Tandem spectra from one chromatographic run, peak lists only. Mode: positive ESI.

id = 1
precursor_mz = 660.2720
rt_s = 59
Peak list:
378.1745[12]
264.1428[10]
247.1372[16]
246.1341[100]
229.0666[6]
228.1250[16]
218.1400[19]
211.0606[6]
200.1292[16]
133.0477[7]
112.0499[5]
97.0302[15]
85.0280[5]
END

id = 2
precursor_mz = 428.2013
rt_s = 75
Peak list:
364.1662[27]
355.1627[20]
329.1951[45]
312.1638[38]
280.1183[61]
264.0954[17]
230.1040[17]
227.1012[18]
225.1241[16]
224.1048[16]
213.1275[18]
212.1374[15]
204.0934[17]
199.1458[21]
199.1105[21]
187.1053[15]
187.0685[36]
175.1202[34]
172.1080[27]
171.0782[28]
159.0751[39]
155.0839[41]
141.1028[20]
141.0665[100]
127.0853[23]
124.0389[34]
115.0803[17]
102.0532[47]
END

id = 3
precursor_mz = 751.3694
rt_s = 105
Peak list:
751.3771[100]
738.3256[8]
688.1404[8]
602.0196[7]
586.6207[10]
566.8591[8]
527.9163[8]
507.1327[10]
480.5331[8]
475.8432[8]
457.5495[8]
443.7341[10]
414.1958[13]
362.1769[8]
308.0313[12]
301.1934[11]
262.1064[8]
258.1295[9]
245.1709[8]
244.1676[8]
241.1289[8]
227.1212[9]
226.1545[11]
208.0707[12]
189.0943[15]
185.1320[7]
136.0672[9]
129.0546[11]
END

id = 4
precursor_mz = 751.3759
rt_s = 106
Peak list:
751.3672[100]
716.9606[8]
622.0357[7]
617.6232[7]
613.2936[6]
597.3613[13]
574.0698[10]
569.2767[8]
536.4451[7]
526.3006[7]
525.9484[7]
508.2152[8]
474.1943[6]
471.2704[7]
470.2534[9]
470.1920[9]
451.1906[9]
417.0464[9]
393.2327[12]
380.1445[7]
336.1208[6]
301.1887[7]
284.0976[7]
283.1779[6]
244.1719[11]
232.1324[12]
155.0819[10]
127.0383[8]
END

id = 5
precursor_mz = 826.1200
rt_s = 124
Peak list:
623.0304[19]
622.0286[100]
205.0993[9]
189.0742[6]
188.0701[27]
END

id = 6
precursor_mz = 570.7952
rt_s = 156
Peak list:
568.2885[18]
530.3109[18]
502.2766[64]
440.2266[21]
439.7336[38]
384.2075[23]
317.6653[23]
271.1298[36]
270.1180[71]
263.1418[33]
253.0932[38]
246.1392[26]
245.1291[87]
236.1445[18]
235.1431[93]
230.1129[18]
218.1411[20]
217.1355[100]
211.1502[19]
197.1293[22]
183.1483[24]
171.0746[26]
136.0752[74]
129.1016[20]
120.0785[22]
116.0714[36]
110.0731[39]
86.0952[40]
END

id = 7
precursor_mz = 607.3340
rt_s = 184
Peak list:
594.3195[8]
562.2667[5]
473.2739[5]
399.2040[5]
376.2175[6]
365.2196[17]
337.2247[17]
331.1976[5]
252.1357[11]
231.1159[7]
230.1141[100]
217.1322[5]
213.1608[14]
213.0857[8]
183.1487[7]
136.0777[7]
133.0610[6]
END

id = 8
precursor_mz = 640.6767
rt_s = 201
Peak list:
640.6741[9]
612.8396[5]
595.8198[4]
580.6593[4]
566.8073[4]
526.2607[4]
494.2433[5]
294.1407[4]
293.1305[11]
292.1273[25]
275.1026[7]
264.1344[6]
230.1113[4]
181.0976[42]
169.1332[7]
147.0426[8]
137.0774[9]
136.0757[100]
129.1062[4]
120.0833[4]
119.0493[7]
91.0565[5]
86.0969[12]
END

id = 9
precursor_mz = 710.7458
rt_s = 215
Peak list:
661.4066[12]
648.6945[11]
647.3312[15]
635.3556[23]
616.6804[11]
534.9209[11]
474.9307[11]
467.2615[12]
447.2172[14]
436.9245[16]
412.7245[11]
410.2166[13]
384.1786[11]
381.1971[11]
342.2185[12]
292.1349[14]
265.1358[17]
254.1436[12]
240.1519[12]
231.1722[35]
227.1730[43]
227.1411[15]
213.1591[11]
199.1807[100]
199.1111[22]
136.0793[25]
129.1003[12]
86.0958[88]
END

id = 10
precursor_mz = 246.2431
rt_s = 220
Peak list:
246.2403[100]
228.2334[18]
228.0491[7]
227.9462[12]
227.0707[6]
218.9328[9]
209.0954[8]
198.0210[7]
181.1863[8]
169.9853[8]
158.9049[7]
155.0732[20]
147.1274[10]
143.0010[8]
136.9848[9]
130.8912[7]
106.0842[15]
102.0958[15]
88.0747[22]
85.0988[9]
84.9590[9]
END

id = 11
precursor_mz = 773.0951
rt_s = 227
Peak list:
696.8932[15]
638.3407[15]
583.3149[66]
486.2598[21]
475.2183[35]
472.2947[17]
467.7814[29]
453.2451[15]
427.2349[22]
355.1586[20]
328.1665[15]
326.1729[17]
311.2114[19]
308.2009[19]
249.1241[42]
246.1389[15]
245.1290[15]
228.1366[19]
227.1031[48]
226.1532[19]
217.1342[24]
216.0979[16]
201.1387[17]
200.1389[100]
199.1055[27]
150.0626[24]
136.0754[25]
110.0690[19]
END

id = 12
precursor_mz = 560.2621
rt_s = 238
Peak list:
560.2620[100]
558.2336[4]
557.2589[2]
557.1759[1]
555.2553[1]
554.3008[1]
548.3574[1]
524.2325[3]
506.2374[2]
500.9387[1]
483.2308[2]
402.2603[1]
396.8591[1]
392.0696[1]
374.0454[1]
343.0221[1]
337.2449[1]
319.2409[1]
285.3023[1]
256.0388[1]
238.0464[1]
195.1202[2]
185.1668[2]
167.1220[2]
137.0444[2]
136.0765[1]
85.0468[1]
84.0464[1]
END

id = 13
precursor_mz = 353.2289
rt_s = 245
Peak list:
353.2270[100]
316.9308[9]
288.1179[8]
284.0344[9]
280.9002[10]
279.1468[6]
264.0666[9]
263.0255[6]
259.1195[6]
252.1331[7]
247.9350[6]
247.0731[8]
241.1144[7]
225.9344[6]
206.9444[10]
205.9370[10]
192.9118[7]
185.9550[7]
164.9191[7]
159.0616[6]
145.1033[8]
143.1164[9]
143.0535[6]
138.0989[7]
136.0604[7]
112.0501[7]
110.0554[6]
100.9691[7]
END

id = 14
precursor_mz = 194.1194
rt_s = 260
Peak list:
194.1211[5]
192.0984[6]
149.0447[15]
142.9625[8]
140.9569[13]
139.1069[11]
136.0472[15]
135.0436[100]
133.0634[10]
126.9403[8]
123.9660[15]
116.9445[8]
107.0489[92]
105.0718[19]
98.0590[8]
97.9866[7]
END

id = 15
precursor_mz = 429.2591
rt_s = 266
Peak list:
429.2585[100]
375.2176[5]
355.1544[7]
336.1056[7]
320.8463[7]
310.8719[6]
288.0898[6]
263.1797[9]
258.0204[9]
246.9211[7]
237.1641[9]
111.1191[10]
90.9788[19]
86.0953[8]
80.9469[11]
END

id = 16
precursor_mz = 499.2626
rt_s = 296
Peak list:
471.2710[27]
470.6866[5]
466.2636[6]
465.7557[5]
465.2441[8]
456.7514[5]
454.2625[32]
453.2553[100]
448.2328[5]
435.2449[6]
428.1943[7]
409.1805[7]
333.1676[5]
318.2130[6]
273.0862[4]
END

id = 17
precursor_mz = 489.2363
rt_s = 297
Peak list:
483.2596[9]
471.2636[7]
466.2632[7]
465.2504[45]
457.2419[7]
456.7527[11]
456.2461[9]
453.2606[52]
447.2388[25]
438.2329[7]
433.2389[9]
432.2753[27]
431.2755[100]
430.3721[7]
429.2298[17]
411.2964[8]
401.1578[7]
393.2189[10]
309.1147[8]
273.0986[7]
244.9345[7]
227.1439[13]
225.1720[7]
187.0415[8]
109.1031[8]
98.0910[7]
82.9436[9]
80.9478[67]
END

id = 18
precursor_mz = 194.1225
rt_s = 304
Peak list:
154.0647[10]
136.1679[5]
136.0784[10]
136.0474[17]
135.0437[100]
107.0499[58]
80.9440[9]
END

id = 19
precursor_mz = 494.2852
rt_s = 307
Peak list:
494.2827[100]
477.2846[8]
476.2610[8]
453.2580[4]
448.2263[5]
447.2405[3]
434.1770[6]
423.1286[5]
401.8359[3]
393.0667[7]
353.2666[5]
339.2758[5]
338.8438[6]
320.8318[7]
293.1386[5]
288.9158[10]
287.1608[5]
268.0879[7]
258.1121[4]
248.8876[4]
240.9612[7]
209.1575[6]
181.9651[5]
170.1961[8]
139.0053[5]
120.9879[5]
END

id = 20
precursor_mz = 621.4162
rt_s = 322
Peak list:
621.4129[11]
559.0081[10]
558.0181[34]
541.0100[21]
540.0049[100]
479.0120[8]
477.9877[44]
476.9992[8]
475.9951[53]
457.9860[8]
455.9893[50]
416.9644[9]
415.9764[14]
413.9757[21]
395.9787[7]
393.9684[25]
391.9819[18]
374.9474[7]
373.9649[10]
336.9513[9]
334.9414[17]
331.9545[11]
309.9444[13]
291.9369[12]
270.9314[7]
243.9417[11]
182.9777[8]
90.9755[9]
END

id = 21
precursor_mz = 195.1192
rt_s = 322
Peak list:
195.1208[5]
154.9397[6]
148.0626[7]
136.0473[5]
135.0438[100]
118.9177[8]
108.0528[6]
107.0492[53]
77.0363[6]
END

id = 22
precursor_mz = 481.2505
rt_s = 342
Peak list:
447.9816[11]
439.1485[5]
436.2400[8]
435.3422[10]
435.2499[100]
424.2550[7]
417.2220[8]
413.2613[11]
412.2236[8]
411.1944[8]
407.1906[15]
356.1395[6]
280.8936[8]
250.9365[10]
238.9426[8]
231.0728[10]
228.9122[11]
219.0491[10]
213.1400[9]
206.9368[14]
199.9277[7]
146.9470[7]
140.0664[12]
END

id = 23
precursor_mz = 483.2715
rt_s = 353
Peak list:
481.2394[7]
464.3112[6]
459.2950[7]
456.3092[5]
456.2460[8]
455.2744[8]
448.2094[10]
439.2753[5]
438.2666[79]
437.2630[100]
415.2866[5]
411.1892[6]
383.2172[5]
365.3177[7]
362.1807[4]
323.2870[8]
318.2408[6]
314.0966[7]
193.1583[7]
184.0737[7]
157.9873[6]
140.0650[6]
128.9521[6]
119.0901[8]
111.1214[10]
86.0954[18]
END

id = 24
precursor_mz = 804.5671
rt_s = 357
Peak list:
433.2926[15]
416.2849[18]
415.2818[100]
END

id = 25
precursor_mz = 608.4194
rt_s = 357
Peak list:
467.2680[10]
450.2578[9]
449.2551[27]
432.2515[4]
431.2449[12]
421.7708[5]
412.2767[6]
359.2833[8]
358.2826[28]
357.2793[100]
339.2751[7]
321.2596[4]
263.2012[5]
261.1874[6]
221.1568[4]
181.1206[4]
END

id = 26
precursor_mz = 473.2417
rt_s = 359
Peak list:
467.2883[14]
449.2591[47]
439.2664[8]
438.2670[8]
437.2610[37]
435.2730[7]
434.2996[8]
433.2971[24]
431.2448[11]
417.1875[6]
416.2841[16]
415.2856[100]
413.7280[8]
413.2803[9]
413.2427[15]
399.2166[7]
395.2250[7]
379.2487[11]
363.1801[9]
345.2749[9]
291.1266[6]
250.1717[10]
212.9497[6]
210.9708[7]
140.0658[14]
109.0623[7]
85.9464[7]
80.9483[72]
END

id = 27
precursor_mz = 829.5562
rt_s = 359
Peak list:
829.5615[10]
825.5389[5]
455.2751[4]
439.2705[4]
438.2672[32]
438.2171[6]
437.2646[100]
437.1918[38]
415.2862[10]
184.0744[10]
END

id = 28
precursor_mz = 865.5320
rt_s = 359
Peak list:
476.2343[9]
475.2410[36]
474.2391[28]
473.2399[100]
438.2572[9]
437.2649[22]
415.2841[9]
82.9451[9]
80.9487[23]
END

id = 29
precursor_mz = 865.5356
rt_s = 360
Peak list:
476.2461[6]
475.2394[31]
474.2446[20]
473.2426[100]
438.2622[6]
437.2602[25]
80.9498[19]
END

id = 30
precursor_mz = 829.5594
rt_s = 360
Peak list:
829.5515[8]
825.5507[5]
438.2649[38]
438.1981[5]
437.2646[100]
437.1902[18]
433.2916[5]
415.2811[13]
184.0738[26]
END

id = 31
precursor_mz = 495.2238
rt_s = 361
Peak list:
493.2729[7]
476.1961[10]
449.2770[8]
447.2495[16]
441.2747[11]
438.2705[40]
437.2596[100]
433.2885[16]
431.1445[6]
415.2799[9]
414.2290[7]
413.2407[11]
373.2171[9]
324.1398[16]
306.8407[8]
263.0365[9]
246.0264[14]
211.1576[12]
182.9076[9]
159.1203[15]
135.1152[16]
END

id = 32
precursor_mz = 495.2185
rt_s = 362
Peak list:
495.2124[7]
473.2357[7]
472.2916[10]
460.8589[9]
439.2666[14]
438.2742[15]
437.2624[100]
431.2432[8]
414.3044[6]
414.2505[10]
414.1725[10]
395.2963[7]
388.8681[5]
373.2103[8]
370.2995[7]
362.1713[7]
358.8062[7]
358.2697[8]
357.2819[9]
343.9042[5]
288.9248[6]
283.2278[6]
249.1190[8]
226.8904[7]
191.1056[7]
174.9505[7]
171.1148[9]
142.9356[7]
END

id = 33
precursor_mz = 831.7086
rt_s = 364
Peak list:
827.5223[9]
721.2761[9]
697.1841[8]
685.0112[8]
618.7830[9]
610.3719[8]
558.7367[10]
551.1649[9]
497.2154[10]
473.2408[8]
448.7651[9]
442.9100[12]
439.0012[8]
437.2631[49]
436.1172[8]
374.9520[10]
362.9249[10]
362.8575[9]
338.9500[8]
316.1531[9]
226.9524[20]
216.9374[11]
185.0750[17]
184.0734[100]
117.0874[8]
114.0892[8]
90.9788[10]
87.0598[11]
END

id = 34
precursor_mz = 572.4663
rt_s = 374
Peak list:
572.4653[100]
570.1721[6]
569.3635[5]
557.3779[5]
554.8066[5]
550.1390[6]
539.1682[12]
479.1908[8]
437.2684[12]
437.1977[6]
417.9727[7]
383.1111[6]
370.9079[8]
320.8578[5]
236.9715[9]
200.9517[6]
184.8832[4]
158.9565[9]
134.9984[7]
128.9527[10]
90.9773[13]
END

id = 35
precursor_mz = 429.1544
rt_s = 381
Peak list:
426.2184[7]
415.1747[6]
410.3449[10]
374.1549[8]
354.1537[7]
337.2043[9]
312.3046[6]
311.2943[100]
295.0957[8]
287.1618[6]
266.8924[10]
210.1989[11]
204.0695[7]
190.1337[8]
186.9057[5]
181.1600[6]
165.0644[7]
158.9623[30]
154.9839[8]
90.9790[13]
88.0727[8]
84.9651[9]
END

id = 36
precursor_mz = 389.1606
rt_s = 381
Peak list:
372.2584[7]
355.2794[6]
325.0617[12]
324.0912[10]
324.0635[6]
323.0733[21]
306.0638[7]
305.0674[29]
289.0652[6]
288.0533[13]
287.0549[60]
272.0233[10]
269.0419[7]
248.0453[6]
247.0463[100]
241.1960[7]
231.0385[8]
230.0356[23]
229.0340[63]
213.1640[9]
211.0233[37]
191.0750[9]
188.1173[8]
181.0294[5]
168.0872[10]
147.1134[11]
126.8868[7]
91.0546[43]
END

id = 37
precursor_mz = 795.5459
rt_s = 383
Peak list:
795.5380[100]
738.5385[13]
668.5071[11]
653.0012[16]
636.7191[13]
631.3839[9]
618.7808[13]
614.5439[16]
612.5121[11]
542.8541[12]
528.3216[11]
512.8158[10]
500.2880[13]
487.7504[9]
454.2010[9]
408.7672[9]
372.8916[10]
366.9014[9]
336.9274[14]
320.8598[19]
292.8899[12]
255.0033[15]
226.9524[18]
216.9268[10]
211.0850[10]
205.0144[11]
184.0688[12]
146.9801[12]
END

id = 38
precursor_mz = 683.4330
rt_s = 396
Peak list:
683.4353[100]
681.4875[4]
661.0698[4]
617.7296[3]
597.3362[5]
475.8023[4]
473.2972[3]
434.7935[4]
425.0216[4]
401.2265[4]
380.8945[3]
372.9692[4]
358.9918[5]
351.2272[3]
341.2111[11]
341.0434[4]
329.1536[6]
282.2759[4]
266.2855[4]
264.9243[5]
264.2721[9]
226.9476[6]
223.9473[3]
223.1390[3]
174.9601[6]
158.9681[4]
128.9532[4]
107.9685[3]
END

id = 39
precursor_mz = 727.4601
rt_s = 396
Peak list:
727.4631[80]
713.5963[8]
666.4973[7]
564.6608[8]
543.5049[10]
542.4850[10]
478.7664[7]
478.1985[7]
473.1647[7]
393.2303[11]
388.8575[8]
336.9149[10]
320.8676[7]
306.0480[11]
300.7998[8]
280.9229[14]
273.8699[7]
270.3108[7]
264.2685[17]
256.9622[7]
252.9517[7]
252.8695[7]
227.9524[9]
184.0725[100]
168.0587[8]
132.9653[9]
124.9968[8]
86.0944[6]
END

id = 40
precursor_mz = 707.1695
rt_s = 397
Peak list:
705.4797[7]
645.0099[7]
642.8901[7]
639.3420[9]
637.0088[7]
600.1499[7]
539.0500[9]
467.7308[8]
364.9494[9]
363.2495[6]
360.3262[6]
355.2719[15]
336.9305[9]
331.2472[7]
310.9242[22]
310.8361[6]
259.0457[8]
243.1729[7]
230.9605[7]
226.9524[18]
200.9521[20]
185.0787[7]
184.0737[100]
176.1473[7]
158.9652[12]
146.9803[8]
128.9533[12]
90.9757[7]
END

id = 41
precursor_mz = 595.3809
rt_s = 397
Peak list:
595.3851[100]
593.5949[6]
555.2681[4]
524.2773[6]
409.1034[5]
405.3233[4]
399.0445[4]
333.1277[4]
326.9007[4]
323.1535[5]
302.8511[4]
286.8456[4]
279.0594[4]
271.1517[5]
270.1348[4]
269.1960[4]
254.8709[6]
246.1094[5]
225.1643[5]
222.0925[5]
221.1574[7]
200.9518[15]
190.9221[4]
184.8931[7]
179.0074[5]
158.9631[8]
128.9529[8]
80.9447[4]
END

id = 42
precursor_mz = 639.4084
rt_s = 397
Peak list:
639.4104[100]
637.6357[8]
636.4114[11]
635.3785[8]
633.9216[8]
624.1513[14]
589.0391[13]
547.8532[11]
501.3569[6]
488.3150[7]
474.2595[6]
460.3835[7]
437.2549[14]
437.2054[9]
437.1255[8]
419.2646[6]
334.9977[7]
277.2170[12]
265.2618[7]
264.2747[13]
260.8945[6]
253.8741[11]
247.0765[6]
227.8820[13]
200.9518[17]
198.9521[8]
185.1327[6]
90.9762[9]
END

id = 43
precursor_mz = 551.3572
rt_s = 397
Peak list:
551.3553[100]
549.4171[9]
548.3715[10]
493.2911[11]
473.3420[6]
469.9787[7]
445.2509[5]
437.2597[5]
405.3730[7]
404.9081[7]
346.7837[4]
346.2582[8]
345.2410[10]
345.1718[8]
345.1219[6]
339.8900[7]
326.9189[7]
303.1894[7]
294.9553[7]
265.2715[14]
264.2670[53]
253.2741[5]
252.2503[8]
249.0643[6]
211.0569[7]
184.8882[5]
165.1549[8]
154.0220[5]
END

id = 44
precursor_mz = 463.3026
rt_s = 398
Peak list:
463.3003[100]
461.2741[8]
460.3432[9]
448.3602[8]
405.2873[7]
378.2033[11]
377.1951[5]
344.9663[5]
344.1729[8]
337.1518[5]
289.1775[10]
288.1687[12]
260.1173[7]
191.0831[9]
186.9058[9]
184.8902[8]
158.9634[8]
156.0759[11]
137.1337[7]
133.0150[6]
128.9558[5]
90.9748[9]
END

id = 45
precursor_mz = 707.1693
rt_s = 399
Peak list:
707.1666[100]
694.1976[4]
693.5817[4]
648.7888[6]
643.4766[4]
522.7516[5]
504.2219[5]
438.1862[4]
437.2065[5]
428.3687[4]
403.2668[5]
368.8696[5]
336.9166[4]
312.1480[6]
264.2667[6]
230.9587[5]
228.9617[6]
200.9475[4]
188.1033[5]
186.0766[10]
185.8834[4]
185.0811[4]
184.8890[11]
184.0723[51]
159.0816[4]
158.9599[5]
95.0821[5]
90.9758[4]
END

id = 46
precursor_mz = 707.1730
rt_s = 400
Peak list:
707.1650[49]
684.9406[4]
565.5012[5]
564.4701[6]
560.0549[5]
399.1866[5]
378.9169[6]
377.2570[6]
367.1974[4]
362.9264[5]
352.9101[5]
336.9257[6]
315.3219[6]
310.9283[5]
265.2769[5]
264.2723[5]
226.9495[11]
200.9518[19]
185.0800[6]
184.8919[6]
184.0735[100]
175.0385[7]
174.9553[4]
141.0179[6]
140.0651[5]
81.0705[5]
END

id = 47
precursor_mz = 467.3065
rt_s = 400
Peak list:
467.3100[100]
465.3478[13]
429.0769[7]
423.2097[7]
412.2904[14]
364.2655[13]
358.2729[8]
343.2171[11]
329.2054[13]
315.1878[6]
290.1077[12]
286.0284[9]
283.1806[9]
274.1818[10]
242.8451[11]
224.1015[7]
212.2363[9]
210.0917[10]
202.0213[9]
128.9512[11]
END

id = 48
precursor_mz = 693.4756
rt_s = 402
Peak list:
693.4728[100]
690.4793[3]
572.3296[3]
560.4983[3]
518.0638[3]
502.3136[3]
466.2363[4]
444.2433[3]
431.7702[3]
379.2464[3]
360.3253[3]
348.2096[3]
343.2207[3]
320.8644[4]
310.9385[3]
284.8150[4]
253.2571[3]
245.8633[3]
226.9503[10]
218.9223[5]
216.9213[5]
200.9569[4]
184.0707[10]
158.9608[8]
128.9536[7]
102.0528[4]
95.0865[3]
90.9748[3]
END

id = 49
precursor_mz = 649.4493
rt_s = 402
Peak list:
649.4519[100]
647.6323[5]
646.6655[5]
325.1949[4]
315.1888[4]
292.3011[7]
283.3007[4]
282.2795[27]
265.2728[18]
264.2674[87]
252.2674[8]
218.9177[5]
95.0870[4]
82.0657[9]
END

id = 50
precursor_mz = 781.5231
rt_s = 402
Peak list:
779.5298[13]
746.5946[11]
725.4169[12]
715.5642[12]
661.6068[10]
640.6019[11]
624.5468[10]
598.5600[10]
577.5300[19]
541.1885[14]
540.8304[13]
443.3121[11]
394.8867[10]
352.8209[10]
340.2198[11]
320.8656[16]
320.8203[10]
264.2660[10]
254.9007[12]
252.8749[12]
226.9446[15]
220.1082[13]
185.0768[36]
184.0739[100]
158.9610[10]
146.9811[38]
107.9682[11]
104.1115[12]
END

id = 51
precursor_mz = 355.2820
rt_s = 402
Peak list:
355.2808[100]
345.0144[6]
278.1773[6]
275.2020[10]
264.2704[6]
257.2307[4]
239.1222[6]
195.1335[7]
184.0789[6]
177.1680[5]
163.1545[6]
158.9652[9]
141.0721[8]
141.0572[6]
133.0664[16]
129.0715[8]
123.1174[6]
119.0849[5]
119.0518[13]
117.0355[12]
115.0573[5]
113.0423[6]
109.1051[11]
103.0189[6]
90.9747[8]
87.0277[7]
END

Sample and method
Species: Cutibacterium acnes
Acquired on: maXis
Sample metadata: medium: fecal culture medium with bile salts; material: bacterial culture; strain: Propionibacterium acnes HL005PA2; extract: methanol; time: 72 h anaerobic incubation; method: polar C18 reverse phase, positive ESI, maXis Q-ToF
Title: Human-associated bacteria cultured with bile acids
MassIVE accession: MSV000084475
